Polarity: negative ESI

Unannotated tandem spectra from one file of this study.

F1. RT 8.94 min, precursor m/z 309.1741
309.1739 (100), 96.9606 (6)

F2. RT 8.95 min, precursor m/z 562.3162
502.2780 (21), 384.1201 (3), 277.2173 (100), 277.1762 (3), 242.0803 (3), 224.0688 (7), 61.9890 (1), 44.9982 (4)

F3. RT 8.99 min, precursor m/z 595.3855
595.3840 (100), 113.0241 (1), 112.9855 (1), 61.9881 (1)

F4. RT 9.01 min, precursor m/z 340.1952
340.1995 (100), 157.9919 (46), 79.9574 (17)

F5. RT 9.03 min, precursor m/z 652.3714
311.1681 (100), 174.9557 (3)

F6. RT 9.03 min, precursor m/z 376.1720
157.9923 (100), 157.9721 (3), 61.9881 (1), 44.9993 (3)

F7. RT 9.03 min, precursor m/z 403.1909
403.1911 (1), 157.9918 (2), 61.9884 (100), 44.9976 (1)

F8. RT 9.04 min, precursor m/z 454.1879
340.1963 (2), 157.9912 (3), 112.9858 (100), 44.9985 (22)

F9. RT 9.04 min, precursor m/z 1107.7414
766.5358 (30), 480.3096 (11), 462.2951 (2), 304.2374 (3), 303.2322 (100), 283.2640 (38), 259.2419 (5), 196.0382 (2), 140.0100 (2)

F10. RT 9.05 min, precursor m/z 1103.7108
762.5012 (20), 452.2700 (13), 327.2334 (100), 327.1949 (2), 283.2385 (26), 255.2332 (65), 196.0386 (3), 140.0104 (2)

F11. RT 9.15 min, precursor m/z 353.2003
353.2003 (100), 96.9601 (3)

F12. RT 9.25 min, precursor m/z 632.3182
504.3050 (2), 279.2283 (2), 112.9857 (100), 44.9985 (13)
